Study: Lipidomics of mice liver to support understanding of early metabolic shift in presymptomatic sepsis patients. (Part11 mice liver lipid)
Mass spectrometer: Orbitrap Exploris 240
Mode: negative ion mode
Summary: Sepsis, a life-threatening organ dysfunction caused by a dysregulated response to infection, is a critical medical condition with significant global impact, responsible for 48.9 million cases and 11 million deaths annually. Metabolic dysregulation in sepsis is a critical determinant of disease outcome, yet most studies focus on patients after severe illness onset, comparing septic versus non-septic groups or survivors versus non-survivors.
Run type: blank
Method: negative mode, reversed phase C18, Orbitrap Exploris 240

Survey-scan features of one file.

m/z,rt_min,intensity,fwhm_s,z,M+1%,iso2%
377.947,0.75,1.5e5,4,-,-,-
440.828,0.75,1.4e5,5,-,-,-
576.863,0.75,1.4e5,7,-,-,-
308.907,0.75,1.4e5,28,-,-,-
576.803,0.75,1.4e5,9,-,-,-
447.058,0.75,1.4e5,5,-,-,-
588.821,0.75,1.1e5,5,-,-,-
456.862,0.75,1.0e5,9,-,-,-
532.038,0.76,4.8e6,4,1,47,31
373.953,0.76,4.5e6,5,1,20,44
239.060,0.76,3.4e6,4,-,-,-
321.982,0.76,2.1e6,3,1,27,17
363.924,0.76,2.0e6,5,1,16,64
371.040,0.76,7.8e5,4,1,25,-
396.959,0.76,3.9e5,5,1,36,-
570.846,0.76,3.8e5,26,-,-,-
530.042,0.76,3.5e5,3,-,-,-
241.056,0.76,3.4e5,3,-,-,-
369.080,0.76,2.1e5,4,-,-,-
568.015,0.76,2.0e5,4,-,-,-
328.956,0.76,1.6e5,5,-,-,-
570.012,0.76,1.1e5,5,-,-,-
486.881,0.76,1.1e5,5,-,-,-
654.809,0.76,1.0e5,5,-,-,-
388.928,0.76,9.8e4,5,-,-,-
377.272,0.76,9.6e4,6,-,-,-
367.918,0.77,3.6e5,5,-,-,-
371.958,0.77,3.5e5,5,-,-,-
433.964,0.77,2.8e5,4,-,-,-
386.931,0.77,2.8e5,5,-,-,-
431.026,0.77,1.3e5,5,-,-,-
361.929,0.77,1.1e5,5,-,-,-
554.870,0.77,1.1e5,7,-,-,-
616.840,0.77,1.0e5,5,-,-,-
308.935,0.77,9.1e4,12,-,-,-
368.006,0.78,2.9e5,5,-,-,-
378.857,0.78,1.7e5,7,-,-,-
230.766,0.78,1.0e5,14,-,-,-
234.761,0.80,9.0e4,11,-,-,-
373.039,0.81,3.7e5,3,1,18,-
409.930,0.81,1.6e5,3,-,-,-
232.764,0.81,1.5e5,19,-,-,-
411.927,0.81,1.1e5,3,-,-,-
401.034,0.82,2.6e6,3,1,21,10
451.016,0.82,1.3e5,3,-,-,-
317.101,0.85,7.1e5,3,1,14,-
325.997,0.85,1.2e5,3,-,-,-
429.047,0.88,7.6e6,3,1,27,15
447.972,0.88,1.0e6,3,1,28,57
437.943,0.88,5.0e5,3,1,31,89
458.001,0.88,4.9e5,3,1,23,-
479.030,0.88,1.7e5,3,1,45,-
473.054,0.88,1.5e5,3,-,-,-
313.078,0.88,1.5e5,3,-,-,-
497.954,0.88,1.2e5,3,-,-,-
497.035,0.88,1.2e5,3,-,-,-
401.052,0.88,1.2e5,3,-,-,-
441.937,0.88,1.0e5,3,-,-,-
403.049,0.88,1.0e5,3,-,-,-
396.001,0.88,9.6e4,3,-,-,-
470.978,0.88,9.0e4,2,-,-,-
445.060,0.88,8.8e4,3,-,-,-
388.155,0.89,5.2e5,3,1,26,-
297.047,0.89,9.7e4,5,-,-,-
415.032,0.92,3.6e6,3,1,27,13
209.013,0.92,6.3e5,3,-,-,-
433.956,0.92,5.1e5,3,1,32,41
423.927,0.92,2.2e5,3,-,-,-
443.985,0.92,2.2e5,3,1,21,-
425.925,0.92,1.9e5,3,-,-,-
447.972,0.96,7.1e5,3,-,-,-
437.943,0.96,3.9e5,3,1,28,69
449.969,0.96,3.0e5,3,1,24,-
458.001,0.96,2.9e5,3,-,-,-
489.050,1.02,3.5e5,3,1,35,20
503.066,1.08,2.1e6,3,1,40,25
489.014,1.08,1.0e6,3,1,35,20
521.991,1.08,3.8e5,3,1,38,55
373.045,1.08,2.7e5,3,1,23,-
511.962,1.08,2.4e5,3,1,33,107
507.938,1.08,1.8e5,3,1,29,51
497.910,1.08,1.1e5,2,-,-,-
532.019,1.08,1.1e5,3,-,-,-
489.051,1.26,1.0e6,4,1,34,19
507.975,1.26,1.5e5,4,1,35,63
283.031,1.26,1.2e5,3,-,-,-
521.990,1.33,1.6e5,5,1,38,52
503.066,1.35,9.4e5,5,1,36,23
297.047,1.35,1.5e5,6,1,21,19
563.069,1.35,1.0e5,3,1,49,-
511.962,1.35,9.4e4,5,1,46,86
573.390,1.41,1.0e6,4,1,32,5
627.067,1.41,9.9e4,3,1,27,-
703.347,1.41,9.6e4,4,-,-,-
577.085,1.42,3.0e6,3,1,42,27
596.010,1.42,4.2e5,3,1,45,57
585.981,1.42,4.0e5,3,1,40,87
606.039,1.42,1.6e5,3,1,28,-
589.976,1.42,9.7e4,4,1,51,-
204.974,1.44,1.7e5,79,-,-,-
341.049,1.46,3.4e5,81,-,-,-
485.338,1.47,2.5e5,4,1,25,-
426.103,1.50,2.1e5,3,1,27,60
464.077,1.50,1.2e5,3,-,-,-
563.033,1.51,2.2e5,3,1,46,26
462.080,1.51,1.1e5,3,-,-,-
219.175,1.65,1.7e5,5,1,18,-
221.842,1.71,2.3e5,81,-,-,-
473.073,1.80,9.6e5,3,1,31,16
445.078,1.80,1.5e5,3,1,32,-
491.998,1.80,8.8e4,3,1,26,44
207.837,1.97,2.1e5,75,-,-,-
661.997,2.00,4.9e5,3,1,44,34
659.999,2.00,4.4e5,4,1,54,-
670.028,2.00,3.8e5,3,1,54,64
239.060,2.00,2.0e5,6,-,-,-
651.103,2.01,2.7e6,4,1,52,38
205.840,2.01,2.0e5,80,-,-,-
215.868,2.01,1.6e5,68,-,-,-
680.057,2.01,1.2e5,4,1,47,37
217.866,2.01,9.2e4,47,-,-,-
257.819,2.03,1.0e5,77,-,-,-
454.134,2.04,3.1e5,4,1,31,71
445.239,2.04,2.1e5,3,-,-,-
417.243,2.04,1.1e5,3,-,-,-
490.111,2.04,1.0e5,4,-,-,-
255.822,2.07,1.1e5,64,-,-,-
219.845,2.08,3.3e5,81,-,-,-
252.997,2.12,1.0e5,83,-,-,-
494.105,2.13,2.4e5,3,-,-,-
491.115,2.13,2.0e5,2,-,-,-
477.141,2.13,1.8e5,7,-,-,-
513.118,2.13,1.4e5,3,-,-,-
202.079,2.15,7.8e5,7,1,12,-
455.138,2.15,4.1e5,7,-,-,-
458.128,2.15,1.9e5,7,1,26,-
203.074,2.15,9.2e4,7,-,-,-
513.226,2.16,3.3e5,5,1,23,-
474.192,2.16,2.4e5,5,1,32,-
801.400,2.16,2.2e5,4,1,65,101
297.153,2.16,2.2e5,4,1,15,-
203.087,2.16,1.9e5,7,-,-,-
207.976,2.16,1.8e5,28,-,-,-
429.266,2.16,1.8e5,6,1,35,-
459.290,2.16,1.4e5,5,-,-,-
486.193,2.16,1.3e5,5,1,25,-
542.179,2.16,1.2e5,5,-,-,-
412.192,2.16,1.1e5,5,1,38,-
465.166,2.16,1.1e5,6,-,-,-
584.284,2.16,9.7e4,5,1,39,-
309.174,2.16,9.4e4,4,-,-,-
445.238,2.17,4.9e6,5,1,24,4
667.533,2.17,3.8e6,4,1,44,9
666.536,2.17,1.0e6,4,-,-,-
417.244,2.17,9.3e5,5,1,22,-
325.184,2.17,4.6e5,5,1,17,-
311.169,2.17,4.1e5,5,1,20,-
429.195,2.17,4.0e5,4,1,32,-
421.226,2.17,3.9e5,4,1,28,-
683.504,2.17,2.0e5,4,1,56,-
339.200,2.17,2.0e5,6,1,31,-
805.395,2.17,1.9e5,4,1,51,43
277.184,2.17,1.8e5,4,-,-,-
575.197,2.17,1.7e5,5,1,28,-
265.148,2.17,1.5e5,4,-,-,-
643.183,2.17,1.4e5,4,-,-,-
752.510,2.17,1.4e5,3,-,-,-
672.137,2.17,1.2e5,5,-,-,-
291.200,2.17,1.1e5,5,-,-,-
343.994,2.17,1.1e5,7,-,-,-
305.216,2.17,1.1e5,4,-,-,-
322.887,2.17,1.0e5,9,-,-,-
316.887,2.17,1.0e5,6,-,-,-
644.789,2.17,9.6e4,6,-,-,-
495.221,2.18,6.0e5,6,1,29,7
288.936,2.18,3.9e5,166,-,-,-
731.508,2.18,1.8e5,5,1,46,-
638.834,2.18,1.7e5,35,1,16,-
604.149,2.18,1.7e5,5,1,27,-
226.966,2.18,9.6e4,9,-,-,-
586.820,2.18,9.1e4,21,-,-,-
464.163,2.19,4.7e5,6,-,-,-
466.160,2.19,1.3e5,6,-,-,-
452.139,2.19,1.1e5,7,-,-,-
446.845,2.19,1.0e5,9,-,-,-
454.134,2.20,1.8e6,7,-,-,-
456.131,2.20,1.1e6,7,1,22,-
537.268,2.20,9.6e4,6,1,38,-
490.111,2.21,6.5e5,4,-,-,-
492.108,2.21,6.3e5,4,1,27,-
346.018,2.21,2.5e5,8,-,-,-
517.241,2.21,1.9e5,5,1,35,-
489.245,2.21,1.8e5,4,-,-,-
299.002,2.22,4.2e5,57,1,8,-
252.997,2.22,1.3e5,21,-,-,-
228.960,2.23,1.6e5,59,-,-,-
271.007,2.23,1.1e5,28,-,-,-
232.764,2.31,1.0e5,52,-,-,-
577.085,2.34,9.2e5,4,1,44,26
461.116,2.34,4.4e5,4,1,43,22
507.121,2.34,2.3e5,5,1,34,25
596.009,2.34,2.0e5,4,1,38,45
585.980,2.34,1.9e5,4,1,42,92
497.092,2.34,1.0e5,4,1,46,61
249.978,2.61,2.0e5,3,1,17,-
200.859,2.61,1.7e5,3,-,-,-
239.949,2.61,1.2e5,3,-,-,-
225.798,2.61,9.2e4,4,-,-,-
352.854,2.61,9.2e4,3,-,-,-
219.845,2.63,3.8e5,54,-,-,-
204.974,2.63,1.6e5,53,-,-,-
257.819,2.63,1.2e5,53,-,-,-
229.874,2.64,1.0e5,49,-,-,-
221.842,2.67,2.4e5,54,-,-,-
254.957,2.69,1.1e5,53,-,-,-
255.822,2.75,1.2e5,54,-,-,-
207.837,2.79,3.2e5,41,-,-,-
215.868,2.79,2.9e5,4,-,-,-
205.840,2.79,2.8e5,45,-,-,-
235.926,2.79,2.7e5,3,-,-,-
249.978,2.79,2.4e5,3,-,-,-
225.897,2.79,1.8e5,3,-,-,-
217.866,2.79,1.7e5,8,-,-,-
239.949,2.79,1.6e5,3,-,-,-
229.921,2.79,1.3e5,3,-,-,-
200.859,2.79,1.2e5,3,-,-,-
209.834,2.79,9.9e4,43,-,-,-
725.122,2.92,2.9e6,4,1,61,44
734.018,2.92,4.6e5,5,1,64,108
744.047,2.92,3.2e5,4,1,57,85
313.078,2.92,3.0e5,5,1,25,12
655.159,2.92,1.3e5,4,-,-,-
239.060,2.92,9.9e4,10,-,-,-
769.129,2.92,9.4e4,4,1,51,-
775.104,2.92,9.3e4,4,-,-,-
793.109,2.92,9.3e4,5,1,63,53
645.130,2.92,9.0e4,4,-,-,-
771.992,2.92,8.9e4,5,1,50,59
656.160,2.93,9.3e4,4,1,58,-
341.049,2.96,3.3e5,55,-,-,-
518.143,3.00,2.1e5,5,1,31,94
505.172,3.00,9.9e4,4,-,-,-
482.166,3.01,6.5e5,4,1,23,61
473.270,3.01,3.7e5,4,1,27,-
445.275,3.01,1.8e5,3,1,21,-
492.195,3.01,1.8e5,4,1,33,31
384.161,3.02,1.2e5,5,1,27,-
416.074,3.03,1.7e5,5,1,23,85
467.190,3.03,1.1e5,5,1,34,-
355.158,3.03,1.0e5,4,1,37,-
502.138,3.10,9.0e4,55,-,-,-
518.142,3.11,7.7e5,3,1,29,-
541.149,3.11,1.4e5,3,-,-,-
543.145,3.11,1.2e5,3,-,-,-
484.162,3.12,8.6e5,7,-,-,-
492.194,3.12,3.9e5,6,1,31,32
486.160,3.12,1.3e5,3,-,-,-
231.932,3.12,1.2e5,10,-,-,-
377.272,3.13,1.7e5,7,-,-,-
759.538,3.13,1.4e5,5,-,-,-
858.463,3.13,1.3e5,4,-,-,-
316.887,3.13,1.1e5,6,-,-,-
204.957,3.13,1.1e5,8,-,-,-
446.845,3.13,1.0e5,6,-,-,-
203.082,3.13,1.0e5,5,-,-,-
723.595,3.14,3.6e6,3,1,47,12
473.270,3.14,3.5e6,5,1,26,5
722.598,3.14,8.7e5,3,-,-,-
421.226,3.14,6.4e5,5,1,26,-
445.275,3.14,6.1e5,5,1,24,-
311.169,3.14,6.0e5,5,1,23,-
457.226,3.14,5.7e5,3,1,36,-
393.277,3.14,5.4e5,3,1,24,38
440.889,3.14,4.3e5,425,-,-,-
541.257,3.14,4.1e5,5,1,32,-
339.200,3.14,3.3e5,5,1,15,-
502.223,3.14,3.0e5,5,1,33,-
603.228,3.14,2.7e5,5,1,20,-
277.184,3.14,2.6e5,4,-,-,-
508.876,3.14,2.5e5,162,-,-,-
248.900,3.14,2.4e5,6,-,-,-
570.211,3.14,2.2e5,5,1,33,-
291.200,3.14,2.2e5,4,-,-,-
632.181,3.14,2.1e5,4,-,-,-
265.148,3.14,1.9e5,4,-,-,-
457.297,3.14,1.8e5,5,1,31,-
700.168,3.14,1.8e5,5,1,37,-
772.453,3.14,1.7e5,3,-,-,-
203.087,3.14,1.7e5,7,-,-,-
1005.500,3.14,1.6e5,3,-,-,-
791.583,3.14,1.6e5,3,1,40,-
859.459,3.14,1.4e5,4,1,72,82
309.174,3.14,1.4e5,4,-,-,-
343.994,3.14,1.3e5,6,-,-,-
293.179,3.14,1.3e5,5,-,-,-
768.156,3.14,1.1e5,4,-,-,-
305.917,3.14,1.0e5,7,-,-,-
203.074,3.14,9.4e4,6,-,-,-
487.322,3.14,9.3e4,5,-,-,-
524.849,3.14,9.0e4,6,-,-,-
325.184,3.15,6.1e5,5,1,19,7
297.153,3.15,3.2e5,5,1,8,-
808.572,3.15,2.3e5,3,1,46,-
739.566,3.15,2.3e5,3,1,43,-
403.306,3.15,2.1e5,3,-,-,-
576.863,3.15,1.6e5,13,-,-,-
671.215,3.15,1.6e5,5,1,42,-
305.215,3.15,1.3e5,3,-,-,-
857.461,3.15,1.2e5,3,-,-,-
523.252,3.16,4.3e5,6,1,35,-
491.359,3.16,1.4e5,5,1,31,-
482.166,3.19,1.3e6,7,1,28,-
493.242,3.19,8.2e5,16,1,26,4
518.142,3.19,6.8e5,4,-,-,-
520.139,3.19,6.2e5,4,1,27,35
485.166,3.19,2.5e5,7,-,-,-
517.277,3.19,1.7e5,4,-,-,-
545.272,3.19,1.7e5,4,-,-,-
505.172,3.19,1.3e5,4,-,-,-
480.170,3.19,9.0e4,7,-,-,-
252.997,3.21,1.2e5,35,-,-,-
341.049,3.24,3.5e5,699,-,-,-
670.028,3.25,1.2e5,3,1,56,56
651.103,3.27,4.7e5,4,1,58,37
445.085,3.27,2.4e5,3,1,38,26
846.010,3.73,1.2e5,4,1,70,72
799.141,3.74,2.9e6,4,1,65,51
810.035,3.74,7.7e5,4,1,49,48
808.037,3.74,6.8e5,4,1,71,-
818.065,3.74,4.0e5,4,1,66,75
729.178,3.74,3.4e5,4,1,69,53
313.079,3.74,2.2e5,5,1,25,-
239.060,3.74,2.0e5,5,-,-,-
719.148,3.74,1.7e5,4,1,66,88
831.043,3.74,1.2e5,3,1,54,71
828.094,3.74,1.1e5,4,1,54,65
867.128,3.74,1.0e5,3,1,72,50
844.013,3.74,1.0e5,3,1,56,-
387.097,3.74,9.4e4,4,-,-,-
725.121,3.75,1.1e5,5,1,64,37
204.974,3.91,1.4e5,598,-,-,-
444.106,4.02,1.8e5,5,1,19,91
495.221,4.02,1.2e5,3,1,27,-
383.189,4.02,9.5e4,4,1,41,-
755.096,4.44,1.7e5,4,1,51,40
564.344,4.50,6.7e5,4,1,31,6
346.177,4.50,1.6e5,5,1,16,-
882.055,4.75,4.2e5,5,1,77,-
873.159,4.76,1.7e6,5,1,79,62
884.053,4.76,4.9e5,5,1,62,54
803.196,4.76,4.2e5,5,1,66,61
239.060,4.76,3.3e5,5,-,-,-
892.084,4.76,1.9e5,5,1,84,102
793.167,4.76,1.4e5,5,1,77,96
223.028,4.77,2.2e5,5,-,-,-
789.144,4.93,9.4e4,4,1,57,49
695.130,5.15,1.4e5,5,1,52,39
743.139,5.29,2.2e5,5,1,63,50
859.105,5.30,1.1e5,5,1,76,75
221.842,5.33,3.3e5,549,-,-,-
239.949,5.33,1.2e5,3,-,-,-
225.897,5.33,1.1e5,3,-,-,-
828.561,6.08,9.7e4,7,1,42,-
729.177,6.09,1.2e5,7,1,60,31
947.178,6.15,9.2e5,7,1,95,68
239.060,6.15,2.3e5,7,-,-,-
966.103,6.15,1.4e5,5,1,80,96
958.072,6.16,3.2e5,6,1,74,62
956.074,6.16,2.8e5,5,1,88,-
877.215,6.16,2.6e5,7,1,80,72
867.186,6.16,9.6e4,7,1,85,89
223.028,6.17,1.5e5,7,-,-,-
313.078,6.17,1.3e5,7,-,-,-
729.178,6.30,1.9e5,7,1,69,45
799.138,6.30,1.3e5,7,1,67,52
818.066,6.53,2.7e5,5,1,56,75
799.140,6.54,8.8e5,6,1,71,54
797.164,6.54,1.1e5,6,1,79,-
719.148,6.55,1.9e5,5,1,65,85
746.168,6.55,1.2e5,5,1,55,46
808.037,6.55,1.1e5,7,2,67,-
810.034,6.55,1.1e5,7,1,71,77
593.122,6.56,7.4e5,5,1,59,42
740.546,6.56,6.7e5,7,1,43,12
683.172,6.56,1.3e5,5,1,67,45
553.233,6.59,1.5e5,7,1,36,96
782.637,7.01,4.6e5,8,1,45,14
235.926,7.37,2.4e5,3,-,-,-
212.911,7.37,1.4e5,3,-,-,-
352.854,7.37,1.4e5,4,-,-,-
239.949,7.37,1.2e5,4,-,-,-
903.152,7.53,9.5e4,7,1,73,95
215.868,7.61,3.2e5,3,-,-,-
249.978,7.61,3.2e5,3,-,-,-
235.926,7.61,2.7e5,3,-,-,-
352.853,7.61,2.4e5,5,-,-,-
217.865,7.61,2.2e5,3,-,-,-
239.949,7.61,2.0e5,3,-,-,-
225.897,7.61,1.8e5,3,-,-,-
229.921,7.61,1.8e5,5,-,-,-
